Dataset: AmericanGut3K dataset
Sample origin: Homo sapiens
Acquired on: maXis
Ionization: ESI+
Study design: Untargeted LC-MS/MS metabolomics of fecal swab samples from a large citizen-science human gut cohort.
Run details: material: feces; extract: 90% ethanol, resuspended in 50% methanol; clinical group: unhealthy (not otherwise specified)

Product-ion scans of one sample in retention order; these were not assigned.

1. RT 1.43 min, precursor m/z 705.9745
84.9149:11 175.0813:16 235.9231:10 390.7744:10 477.9865:11 560.9951:13 582.0450:12 602.0094:22 603.0173:12 644.0065:94 645.0082:14 665.9706:10 685.9765:10 705.9802:100

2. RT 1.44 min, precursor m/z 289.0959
84.9600:8 90.9760:8 126.0113:69 137.0093:8 158.0638:9 161.9112:8 175.9344:9 226.9845:9 242.0764:13 248.1797:10 271.0836:27 272.0987:10 287.2323:10 289.0974:100

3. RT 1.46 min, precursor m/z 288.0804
81.0691:14 125.9507:14 126.0121:100 139.0168:16 144.0218:34 158.9625:11 185.0141:23 187.9454:14 200.0333:16 203.9369:15 242.0583:38 243.0675:13 265.9017:11 271.0934:29

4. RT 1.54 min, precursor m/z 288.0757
96.0668:9 126.0114:100 144.0270:13 155.0398:11 181.0162:12 188.9197:15 205.1335:10 242.0597:32 254.0012:13 259.7775:11 266.9038:10 271.0895:48 286.2394:10 288.0770:22

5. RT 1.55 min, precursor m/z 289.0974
89.0192:9 125.0063:8 126.0117:83 137.0225:8 144.0244:8 159.0720:7 175.9746:14 213.0439:15 227.0409:7 242.0638:13 243.0380:7 270.0852:11 271.0855:22 289.0963:100

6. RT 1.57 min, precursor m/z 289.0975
109.0288:6 125.0048:7 125.9872:7 126.0128:100 132.0693:9 144.0214:11 151.0925:9 157.0201:8 166.0542:8 242.0604:17 259.8661:9 271.0814:22 272.0512:8 289.0973:99

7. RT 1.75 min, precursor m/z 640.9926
228.9167:26 327.0825:25 348.1208:22 357.9093:21 368.8684:22 374.1293:26 479.9992:22 511.9295:24 520.0143:36 602.0285:100 603.0063:37 622.0338:42 623.9724:26 637.1241:24

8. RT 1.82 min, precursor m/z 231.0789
129.1002:51 133.0174:58 168.0670:53 170.0834:38 177.0095:58 221.0334:100 227.0095:47

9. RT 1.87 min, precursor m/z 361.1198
99.0430:20 118.0878:8 126.0125:61 183.0354:9 224.0481:10 227.0395:9 230.1048:9 245.0708:100 271.0763:8 301.1351:11 343.1057:27 344.1085:12 345.0532:12 361.1176:63

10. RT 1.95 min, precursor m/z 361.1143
89.0430:7 126.0131:70 126.0407:9 144.0264:9 147.0766:10 152.0265:16 198.0378:8 227.0626:15 245.0707:100 246.0756:20 248.0819:8 331.1932:9 343.1068:18 346.0164:8

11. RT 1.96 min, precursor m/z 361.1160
106.0742:6 126.0121:36 152.0318:6 194.9371:5 195.0394:5 198.0372:17 227.0614:10 245.0713:100 246.0728:10 247.0627:6 271.0868:8 343.1115:12 344.1200:9 359.2146:6

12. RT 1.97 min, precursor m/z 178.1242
84.9608:10 91.0556:3 118.8811:3 119.0480:24 147.0706:3 149.0115:3 154.9379:4 155.9716:3 175.0129:3 178.1230:100

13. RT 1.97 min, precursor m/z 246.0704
88.0397:34 124.0824:8 126.0118:100 156.1044:6 158.9318:6 158.9665:8 170.1017:7 195.0355:11 198.0320:11 202.0307:9 221.0347:8 227.0614:26 235.0950:8 246.0701:15

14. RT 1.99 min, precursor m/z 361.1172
88.0397:3 113.0670:3 126.0129:35 127.0069:4 128.0147:3 142.0451:3 198.0296:12 202.0300:3 227.0581:9 245.0708:100 246.0777:14 343.1054:4 344.1127:4 361.1165:54

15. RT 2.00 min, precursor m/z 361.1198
88.0380:3 99.0457:8 124.9955:3 126.0111:39 165.9910:3 195.0353:3 198.0339:14 213.0524:4 227.0589:4 245.0699:100 246.0725:9 247.0655:8 352.6633:3 361.1191:59

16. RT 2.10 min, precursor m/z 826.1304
87.0471:7 188.0679:17 205.0971:14 208.1080:5 254.9263:6 511.0200:7 539.9981:13 558.0309:6 604.0331:6 622.0354:100 623.0256:13 630.9225:6 633.0905:7 782.0114:6

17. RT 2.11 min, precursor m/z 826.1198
132.0401:5 188.0716:19 205.0979:17 226.0873:5 227.9610:5 413.9778:5 445.5217:4 477.9901:6 621.4927:5 621.9125:9 621.9631:12 622.0291:100 623.0374:10 691.1070:5

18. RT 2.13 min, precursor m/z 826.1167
146.0586:6 188.0696:20 205.0982:30 267.9462:7 269.9350:6 303.1245:6 437.1345:6 476.0012:6 540.0059:11 558.0068:6 622.0330:100 622.9183:7 623.0347:27 644.0026:6

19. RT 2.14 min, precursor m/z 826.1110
125.0945:7 188.0734:20 205.0959:29 221.0564:7 351.9564:7 454.3343:8 509.4710:9 540.0190:15 599.9766:7 620.8765:8 622.0313:100 622.9910:11 693.0801:7 696.0733:7

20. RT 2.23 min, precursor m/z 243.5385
112.0223:11 123.8329:14 125.0053:14 126.0137:100 127.0212:19 129.0504:13 138.0901:9 144.0028:19 146.0079:11 155.0205:11 167.0283:13 182.9833:9 198.0636:9 201.0480:9

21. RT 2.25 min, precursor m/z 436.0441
120.0524:6 126.0122:17 133.0504:6 160.9733:13 209.0822:6 213.0481:11 309.0908:6 323.1111:7 345.0846:6 378.8719:6 379.0530:8 398.2295:7 411.0457:6 436.0404:100

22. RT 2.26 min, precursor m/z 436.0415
99.0023:5 126.0123:19 142.0039:6 145.0810:5 160.9744:9 190.0490:5 216.1041:5 242.0686:5 260.0652:6 353.7340:5 372.9246:4 418.0339:5 418.0570:6 436.0416:100

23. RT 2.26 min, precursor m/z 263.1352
117.0644:7 122.0718:5 135.1200:4 167.0316:4 173.1122:4 175.0228:3 180.1379:8 181.1372:4 230.1334:7 245.0732:3 259.0685:4 261.0915:11 261.1313:100 263.1377:28

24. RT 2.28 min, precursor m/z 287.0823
88.0392:15 126.0126:49 144.0987:14 154.0656:15 155.9786:14 179.0380:14 217.1002:15 223.1525:16 230.0523:18 231.0881:26 235.1066:17 245.0548:16 285.2068:19 287.0803:100

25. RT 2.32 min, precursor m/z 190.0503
115.0524:7 116.0645:10 121.9625:4 130.0649:6 144.0421:22 145.0370:6 149.9627:4 161.0767:4 162.0573:58 163.1118:8 167.9743:9 169.0961:4 172.0422:5 190.0490:100

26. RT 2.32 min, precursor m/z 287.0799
123.9971:17 124.9988:10 126.0136:100 141.0079:10 144.0239:9 156.9105:10 157.0784:10 168.0142:9 172.9166:9 187.0312:9 201.0463:26 227.0564:16 241.0106:11 287.0841:40

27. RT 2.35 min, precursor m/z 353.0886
111.0330:9 155.0822:9 160.0437:9 194.9740:9 207.1424:10 227.0970:10 234.0277:34 235.0332:8 237.1281:8 251.0766:6 252.0258:10 272.1095:8 323.1174:9 353.0877:100

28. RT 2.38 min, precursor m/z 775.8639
92.0697:19 411.8279:18 524.8741:21 528.8716:18 634.7773:29 652.7917:36 653.7933:20 745.8524:22 748.8488:18 757.8591:100 758.3553:46 766.8578:61 767.3619:29 775.8643:57

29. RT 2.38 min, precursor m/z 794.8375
166.8648:7 399.9143:7 436.8268:9 467.7926:9 528.8690:12 587.7434:9 615.8821:9 652.7987:27 653.7956:7 721.8659:8 730.8742:9 731.3778:10 785.7782:9 794.8359:100

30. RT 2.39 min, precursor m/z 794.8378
92.0718:7 166.8667:7 411.8319:11 510.8692:6 524.8911:14 528.8711:20 548.8263:7 600.3813:7 652.7902:18 655.3453:6 730.8738:11 743.8572:9 785.8265:7 794.8391:100

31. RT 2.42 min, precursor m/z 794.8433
326.9228:8 328.9638:8 369.8935:8 524.8584:8 528.8695:10 529.8713:12 634.7667:15 652.7346:10 652.7935:27 725.8447:11 731.3708:11 743.8447:11 787.8806:11 794.8380:100

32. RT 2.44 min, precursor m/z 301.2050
89.0606:27 90.0618:1 133.0862:29 134.0885:2 177.1119:11 195.1231:3 221.1363:2 239.1471:2 265.1643:2 283.1753:100 284.1769:13 285.1820:2

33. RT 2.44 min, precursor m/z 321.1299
145.0127:1 177.0986:2 189.9272:2 191.0223:1 207.0690:1 210.0137:2 219.1181:1 261.1302:7 266.8696:1 275.6990:2 305.0923:2 318.9194:2 319.1369:100 321.1328:19

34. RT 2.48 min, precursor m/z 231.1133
117.0619:6 130.0678:7 143.0732:8 144.0837:6 157.0911:6 158.0982:100 159.0956:13 168.0858:20 187.1178:6 188.0705:8 214.0866:41 214.1412:7 215.0942:12 231.1165:68

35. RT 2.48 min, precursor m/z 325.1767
141.0569:7 151.0536:8 179.0452:7 192.0704:10 207.0323:10 207.1117:49 211.1486:13 238.0790:11 247.9170:7 283.0857:8 307.0848:8 307.1285:8 311.1368:11 325.1729:100

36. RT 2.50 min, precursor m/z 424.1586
92.0586:8 132.0700:11 151.1478:10 160.0626:35 175.0598:10 187.0311:8 190.0685:22 261.1085:21 283.1379:8 364.1640:10 365.1562:9 390.1797:8 403.0261:9 424.1546:100

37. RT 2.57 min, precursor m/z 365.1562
120.0427:4 122.0513:3 140.8513:3 155.9895:3 168.0642:6 182.0821:13 200.1751:3 210.1200:4 228.1473:5 251.0906:3 305.1527:5 363.1053:5 363.1634:89 365.1578:100

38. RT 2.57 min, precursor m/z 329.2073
89.0603:71 90.0632:7 131.0725:4 133.0862:87 177.1122:38 178.1135:5 195.1208:3 221.1397:9 239.1489:9 283.1743:12 284.1770:5 309.1925:3 327.2012:100 329.2048:9

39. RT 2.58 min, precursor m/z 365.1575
305.1575:10 306.1595:2 363.0867:1 363.1635:100 365.1578:17

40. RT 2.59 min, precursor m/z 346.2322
89.0601:33 133.0863:38 134.0900:4 177.1127:17 178.1140:2 221.1434:4 222.0770:2 239.1545:3 283.1764:4 309.1898:2 327.2014:100 328.2046:27 329.2064:5 344.2310:8

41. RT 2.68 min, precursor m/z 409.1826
83.0484:3 120.0844:3 133.0888:3 138.0137:3 168.0587:2 214.0187:3 245.0591:4 288.0494:3 288.1123:3 310.2094:4 365.1435:3 407.1331:3 407.1917:41 409.1838:100

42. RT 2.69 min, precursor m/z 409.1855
114.9682:1 171.0580:1 208.0566:1 214.0051:1 224.0507:1 272.1132:1 349.1827:3 350.1850:2 368.0721:1 384.9943:1 407.0583:1 407.1049:2 407.1903:100 409.1844:48

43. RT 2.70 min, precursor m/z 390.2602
89.0603:33 90.0667:2 133.0863:28 134.0895:3 177.1126:20 178.1196:2 221.1394:4 265.1624:3 283.1805:2 327.2012:3 371.2282:100 372.2315:22 373.2310:3 388.2563:17

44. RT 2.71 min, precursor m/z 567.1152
171.0230:15 224.0854:26 239.1091:18 255.0700:26 256.0712:23 283.0994:27 327.0882:100 344.0548:21 371.0814:27 415.0734:33 435.1498:19 479.1416:17 523.1215:20 567.1139:70

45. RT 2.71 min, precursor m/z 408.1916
116.0687:2 199.1047:2 224.1798:3 279.1389:3 305.1620:2 324.1026:2 349.1833:52 350.1900:7 351.1879:2 398.7806:3 408.1932:100

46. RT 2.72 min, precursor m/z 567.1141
157.0104:16 211.0790:20 212.0854:17 239.1075:16 268.0740:15 283.0988:55 300.0641:17 327.0859:85 371.0807:32 415.0686:60 435.1485:17 479.1389:18 523.1256:26 567.1131:100

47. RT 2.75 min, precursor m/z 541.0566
92.0490:3 108.0456:3 116.0277:2 156.0118:41 157.0143:2 158.0078:1 159.1158:1 269.0742:1 271.0317:100 272.0348:13 273.0300:10 274.0366:2 493.1930:1 539.2657:1

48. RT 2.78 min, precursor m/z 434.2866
89.0602:31 133.0864:37 134.0897:3 175.0961:2 177.1131:17 221.1392:5 239.1509:2 265.1663:2 327.2034:4 371.2273:4 415.2547:100 416.2585:23 417.2624:5 432.2813:31

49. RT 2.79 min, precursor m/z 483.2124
180.1025:52 243.1412:17 275.1323:18 299.1116:16 347.1796:16 404.1745:19 420.2037:19 421.2145:32 422.2163:20 448.1870:20 465.2016:100 466.2068:50 481.2672:25 483.2056:31

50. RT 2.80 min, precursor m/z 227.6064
114.0500:16 115.9656:21 117.0379:17 139.0518:25 144.9890:17 145.0179:39 145.9314:27 161.0671:48 163.0314:35 183.0789:88 186.9536:33 205.0892:100 207.0545:67 225.0301:25

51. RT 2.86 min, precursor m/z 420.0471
107.0573:7 126.0126:16 134.0090:12 139.0492:23 150.0681:7 156.0222:12 213.0420:18 217.0165:19 241.0396:13 242.1217:7 259.0490:11 297.7725:9 311.2948:7 420.0489:100

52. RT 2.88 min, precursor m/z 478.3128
89.0603:25 131.0712:2 133.0864:34 134.0894:2 177.1128:21 221.1390:8 265.1649:5 371.2266:3 415.2547:3 459.2804:100 460.2847:23 461.2867:5 476.3076:55 478.3122:3

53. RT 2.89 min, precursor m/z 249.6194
111.0809:21 112.0898:14 126.0389:14 139.8249:20 145.0179:30 161.0647:44 183.0807:24 189.0425:64 196.0854:37 205.0860:49 207.0553:72 227.1054:100 232.1139:15 233.0694:42

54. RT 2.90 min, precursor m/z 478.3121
87.0465:2 89.0604:46 133.0861:45 177.1124:25 221.1401:8 265.1667:4 309.1965:2 371.2277:4 415.2561:3 459.2805:100 460.2847:27 461.2870:4 476.3068:53 478.3114:3

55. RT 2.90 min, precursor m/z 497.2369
437.2361:11 438.2369:3 495.2415:100 497.2359:23

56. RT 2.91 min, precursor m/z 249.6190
89.0633:20 126.0417:34 145.0171:27 161.0664:21 181.1243:23 183.0765:43 189.0453:44 198.0982:22 205.0943:100 207.0514:31 225.1407:27 227.1064:97 233.0675:48 248.0080:22

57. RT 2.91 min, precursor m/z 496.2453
231.0820:2 319.1347:3 393.2135:3 437.2356:62 438.2463:7 439.2511:5 496.2466:100

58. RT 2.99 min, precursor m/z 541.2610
156.0072:1 177.1081:2 231.1220:1 369.8031:1 378.1855:1 481.2654:12 482.2539:2 483.2786:1 492.9629:1 539.2676:100 541.2626:44

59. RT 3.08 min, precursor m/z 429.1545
133.0826:2 134.0040:3 150.0379:8 159.0682:5 166.0425:6 193.0785:6 194.0378:40 195.0410:7 196.0336:7 280.1204:22 281.1305:5 282.1165:5 413.2414:3 429.1517:100

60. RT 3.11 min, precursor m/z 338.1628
124.0814:2 126.0499:2 133.0870:3 137.0592:2 144.0764:3 185.1183:2 192.1073:2 234.0934:5 252.0993:3 266.1201:3 277.0824:5 297.9230:3 336.1592:4 338.1644:100
